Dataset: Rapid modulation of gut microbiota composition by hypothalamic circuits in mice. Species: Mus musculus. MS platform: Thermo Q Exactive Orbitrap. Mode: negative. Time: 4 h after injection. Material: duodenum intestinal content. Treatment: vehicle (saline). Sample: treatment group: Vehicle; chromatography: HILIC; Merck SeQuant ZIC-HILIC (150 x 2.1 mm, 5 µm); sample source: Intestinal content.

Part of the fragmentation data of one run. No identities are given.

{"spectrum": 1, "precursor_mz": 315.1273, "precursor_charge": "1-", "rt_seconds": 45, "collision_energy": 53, "mzs": [79.9577, 80.9655, 91.9925, 95.9532, 96.9612, 148.0545, 205.1242, 220.1485, 315.1278], "intensities": [78, 5, 8, 100, 42, 10, 7, 8, 14]}

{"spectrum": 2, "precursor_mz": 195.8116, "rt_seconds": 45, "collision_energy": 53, "mzs": [51.3893, 52.5106, 61.8773, 63.4308, 89.4775, 91.9898, 119.5599, 131.4682, 131.6328, 138.4230, 160.8439], "intensities": [13, 15, 19, 18, 21, 25, 17, 21, 21, 21, 100]}

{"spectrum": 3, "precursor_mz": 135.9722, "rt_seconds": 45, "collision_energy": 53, "mzs": [61.9881, 91.9910, 101.9631, 102.9008, 135.9721], "intensities": [100, 78, 58, 69, 88]}

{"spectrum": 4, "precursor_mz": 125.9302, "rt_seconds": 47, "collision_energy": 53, "mzs": [53.3340, 62.3713, 65.9985, 73.7644, 91.9872, 91.9931, 107.6702], "intensities": [32, 31, 44, 35, 65, 100, 38]}

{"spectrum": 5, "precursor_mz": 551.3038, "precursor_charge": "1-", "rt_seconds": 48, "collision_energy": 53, "mzs": [79.9578, 91.9886, 91.9939, 96.9611, 551.3096], "intensities": [20, 6, 6, 100, 13]}

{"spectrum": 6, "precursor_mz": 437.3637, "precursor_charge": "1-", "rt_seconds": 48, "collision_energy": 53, "mzs": [79.0827, 91.9898, 163.8499, 431.7979, 437.3651], "intensities": [37, 100, 37, 48, 95]}

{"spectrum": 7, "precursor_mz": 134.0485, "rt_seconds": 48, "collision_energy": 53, "mzs": [58.9406, 91.9907, 94.0067, 134.0489], "intensities": [44, 51, 48, 100]}

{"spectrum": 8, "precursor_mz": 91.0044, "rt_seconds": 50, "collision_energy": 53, "mzs": [50.9414, 53.5919, 55.7278, 64.3609, 65.2497], "intensities": [89, 79, 81, 100, 91]}

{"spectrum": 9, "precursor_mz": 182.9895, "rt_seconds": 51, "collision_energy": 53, "mzs": [68.9959, 112.9871], "intensities": [100, 26]}

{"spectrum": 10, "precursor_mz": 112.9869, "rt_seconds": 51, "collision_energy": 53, "mzs": [68.9959, 91.9936], "intensities": [100, 5]}

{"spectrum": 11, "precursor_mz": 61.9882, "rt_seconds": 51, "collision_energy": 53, "mzs": [53.0053, 56.0462, 57.0765, 61.9884], "intensities": [1, 1, 1, 100]}

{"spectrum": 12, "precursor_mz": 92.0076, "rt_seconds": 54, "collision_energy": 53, "mzs": [58.6672, 60.2166, 71.1422, 72.9956, 89.4467], "intensities": [100, 86, 87, 87, 95]}

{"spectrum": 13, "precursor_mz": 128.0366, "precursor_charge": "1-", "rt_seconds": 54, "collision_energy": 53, "mzs": [82.9992, 86.0275, 91.9880, 91.9932, 128.0373], "intensities": [23, 27, 34, 62, 100]}

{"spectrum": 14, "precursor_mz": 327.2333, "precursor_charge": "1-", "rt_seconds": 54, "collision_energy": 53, "mzs": [59.0139, 91.9882, 91.9942, 119.0516, 275.8428, 283.2431, 327.2332], "intensities": [37, 36, 26, 29, 13, 30, 100]}

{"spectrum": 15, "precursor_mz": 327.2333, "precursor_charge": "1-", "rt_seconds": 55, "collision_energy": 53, "mzs": [59.0137, 77.0898, 83.9487, 91.9901], "intensities": [34, 29, 35, 100]}

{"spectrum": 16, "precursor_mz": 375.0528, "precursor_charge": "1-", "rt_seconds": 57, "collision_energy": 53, "mzs": [56.9179, 79.9577, 91.9914, 93.0024, 96.9612, 96.9936, 150.9899, 152.9858, 211.0071, 329.0480], "intensities": [7, 64, 49, 15, 100, 19, 9, 19, 13, 24]}

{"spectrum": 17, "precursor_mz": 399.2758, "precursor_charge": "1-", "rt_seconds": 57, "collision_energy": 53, "mzs": [52.9451, 79.9580, 91.9934, 208.0974, 368.2740], "intensities": [61, 80, 100, 69, 77]}

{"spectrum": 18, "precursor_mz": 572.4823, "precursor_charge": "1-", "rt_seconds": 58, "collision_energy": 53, "mzs": [79.9580, 91.9877, 91.9929, 129.0859, 263.0957, 469.8440, 539.6801, 572.4852], "intensities": [26, 13, 25, 10, 12, 11, 11, 100]}

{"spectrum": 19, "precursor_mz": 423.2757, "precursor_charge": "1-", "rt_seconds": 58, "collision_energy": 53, "mzs": [91.9919, 94.0344, 96.9608, 110.1262, 128.9094, 149.8402, 239.9657, 250.9168, 272.7089, 345.3785, 407.7112], "intensities": [100, 18, 27, 20, 19, 19, 19, 21, 21, 21, 23]}

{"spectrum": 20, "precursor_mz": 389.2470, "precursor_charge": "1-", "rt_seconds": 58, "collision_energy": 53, "mzs": [91.9909, 140.9760, 166.2012], "intensities": [100, 30, 25]}

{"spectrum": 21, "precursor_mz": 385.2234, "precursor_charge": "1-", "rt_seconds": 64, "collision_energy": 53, "mzs": [64.0377, 69.9024, 91.9913, 173.0588], "intensities": [41, 36, 100, 37]}

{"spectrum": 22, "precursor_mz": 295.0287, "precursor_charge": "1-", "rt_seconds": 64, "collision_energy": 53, "mzs": [128.3440, 151.7162, 177.7611, 200.9573, 213.5217], "intensities": [95, 100, 100, 89, 96]}

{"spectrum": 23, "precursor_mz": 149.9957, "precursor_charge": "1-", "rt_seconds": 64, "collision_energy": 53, "mzs": [54.0345, 54.0417, 73.9165, 91.9879, 91.9931, 106.0061, 118.0002, 149.9957], "intensities": [7, 7, 7, 10, 19, 56, 9, 100]}

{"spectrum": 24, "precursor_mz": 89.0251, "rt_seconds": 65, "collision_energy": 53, "mzs": [53.0705, 89.0251], "intensities": [6, 100]}

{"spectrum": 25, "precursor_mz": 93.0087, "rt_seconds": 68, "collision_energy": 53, "mzs": [51.2895, 54.2395, 57.9555, 61.2798, 71.6656, 76.3845, 79.1851, 86.0635], "intensities": [79, 88, 80, 93, 89, 99, 96, 100]}

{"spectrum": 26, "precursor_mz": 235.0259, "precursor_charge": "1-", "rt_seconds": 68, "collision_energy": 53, "mzs": [53.0200, 102.0257, 224.0393, 225.2283], "intensities": [61, 71, 100, 75]}

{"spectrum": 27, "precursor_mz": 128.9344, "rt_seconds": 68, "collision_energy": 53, "mzs": [64.1630, 74.9471, 84.9438, 91.9901], "intensities": [13, 14, 100, 43]}

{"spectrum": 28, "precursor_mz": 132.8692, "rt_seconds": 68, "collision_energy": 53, "mzs": [52.7038, 61.2510, 98.2118, 132.8692], "intensities": [15, 15, 17, 100]}

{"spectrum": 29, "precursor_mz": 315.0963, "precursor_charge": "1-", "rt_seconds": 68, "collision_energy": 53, "mzs": [53.9826, 79.9579, 91.9898, 95.9532, 100.8702, 277.1247, 288.9341], "intensities": [26, 79, 48, 100, 33, 29, 32]}

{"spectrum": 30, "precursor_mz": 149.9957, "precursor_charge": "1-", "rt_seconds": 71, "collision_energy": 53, "mzs": [58.1266, 65.9336, 67.0867, 109.9793, 118.5569], "intensities": [82, 100, 98, 100, 92]}

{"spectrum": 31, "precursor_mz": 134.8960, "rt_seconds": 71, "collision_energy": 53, "mzs": [91.9912, 92.0263, 99.9272, 120.0924, 134.8960], "intensities": [31, 48, 70, 19, 100]}

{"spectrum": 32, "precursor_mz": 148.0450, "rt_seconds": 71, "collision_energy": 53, "mzs": [57.9757, 91.9933, 113.1002, 148.0451], "intensities": [100, 10, 10, 21]}

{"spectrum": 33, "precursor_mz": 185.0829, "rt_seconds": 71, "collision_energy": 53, "mzs": [51.0834, 59.0135, 64.7675, 65.8976, 66.3799, 74.6411, 86.5117, 109.5115, 140.0319, 141.2632], "intensities": [81, 95, 87, 77, 76, 84, 87, 92, 100, 87]}

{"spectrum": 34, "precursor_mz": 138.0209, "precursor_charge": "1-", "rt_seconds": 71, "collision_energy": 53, "mzs": [84.0071, 91.9916, 108.0231, 138.0213], "intensities": [18, 45, 56, 100]}

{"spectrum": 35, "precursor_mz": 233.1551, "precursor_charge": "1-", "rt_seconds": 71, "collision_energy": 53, "mzs": [55.0315, 78.0143, 162.8718, 187.0392, 233.1550], "intensities": [11, 12, 15, 14, 100]}

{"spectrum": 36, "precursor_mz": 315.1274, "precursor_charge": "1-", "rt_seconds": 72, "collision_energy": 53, "mzs": [63.0810, 66.0210, 78.0718, 79.9578, 95.9531, 96.9612, 145.0947, 148.0545, 164.1989, 186.8315, 315.1266], "intensities": [8, 7, 9, 64, 100, 38, 9, 11, 8, 9, 21]}

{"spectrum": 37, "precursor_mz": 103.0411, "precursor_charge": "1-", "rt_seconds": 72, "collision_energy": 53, "mzs": [59.0138, 61.9886, 78.8779, 80.9997, 103.0414], "intensities": [100, 85, 18, 20, 34]}

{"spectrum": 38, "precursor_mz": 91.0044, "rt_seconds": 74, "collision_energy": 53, "mzs": [52.8890, 59.5578, 68.2746, 71.0751, 71.1735, 71.2935, 86.6812], "intensities": [77, 89, 90, 100, 84, 95, 100]}

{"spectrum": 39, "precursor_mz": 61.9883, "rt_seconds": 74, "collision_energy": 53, "mzs": [61.9884], "intensities": [100]}

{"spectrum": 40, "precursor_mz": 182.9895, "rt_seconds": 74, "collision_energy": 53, "mzs": [68.9958, 112.9871], "intensities": [100, 24]}

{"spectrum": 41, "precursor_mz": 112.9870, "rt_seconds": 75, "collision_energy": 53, "mzs": [68.9958], "intensities": [100]}

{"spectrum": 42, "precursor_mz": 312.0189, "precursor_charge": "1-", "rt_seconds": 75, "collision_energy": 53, "mzs": [61.9883, 91.9898], "intensities": [100, 6]}

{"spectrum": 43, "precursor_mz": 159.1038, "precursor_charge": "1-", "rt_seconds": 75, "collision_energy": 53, "mzs": [50.5209, 50.6014, 50.6082, 51.4787, 60.5123, 64.6102, 65.8647, 75.0828, 76.3567, 81.2785, 84.2530, 88.2041, 91.9908, 106.8840, 152.3799], "intensities": [30, 36, 36, 34, 40, 42, 41, 38, 37, 37, 36, 48, 100, 46, 49]}

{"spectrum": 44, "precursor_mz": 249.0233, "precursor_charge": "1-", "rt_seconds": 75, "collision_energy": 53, "mzs": [58.0594, 74.9912, 91.8995, 91.9922, 93.0025, 150.9904, 152.9695], "intensities": [12, 25, 13, 56, 23, 58, 100]}

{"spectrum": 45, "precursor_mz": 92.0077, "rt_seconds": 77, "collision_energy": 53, "mzs": [53.8114, 54.4206, 56.9567, 68.6373, 86.2336], "intensities": [72, 80, 100, 98, 80]}

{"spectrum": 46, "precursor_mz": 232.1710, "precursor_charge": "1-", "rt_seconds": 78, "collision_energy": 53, "mzs": [52.5785, 52.6481, 59.7783, 60.9944, 63.4605, 75.4535, 75.4682, 80.7150, 91.9906, 112.7544, 126.1404], "intensities": [44, 49, 46, 60, 49, 46, 52, 48, 100, 58, 64]}

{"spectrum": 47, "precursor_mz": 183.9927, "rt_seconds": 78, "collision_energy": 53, "mzs": [68.9959, 69.9993, 112.9870, 113.9904], "intensities": [100, 52, 15, 23]}

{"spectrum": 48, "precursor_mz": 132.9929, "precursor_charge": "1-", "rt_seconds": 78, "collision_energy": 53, "mzs": [68.9958, 112.9873], "intensities": [100, 11]}

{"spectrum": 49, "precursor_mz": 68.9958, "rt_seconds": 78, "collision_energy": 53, "mzs": [53.1105], "intensities": [100]}

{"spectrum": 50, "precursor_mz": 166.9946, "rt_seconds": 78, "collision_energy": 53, "mzs": [67.2511, 67.4437, 68.9959, 69.1093, 77.5712, 91.2394, 91.9915, 100.7973, 153.1333], "intensities": [10, 12, 100, 14, 12, 12, 15, 13, 13]}

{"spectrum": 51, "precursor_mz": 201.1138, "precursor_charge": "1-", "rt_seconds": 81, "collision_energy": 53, "mzs": [54.9151, 60.9050, 141.9714, 201.1134], "intensities": [56, 62, 73, 100]}
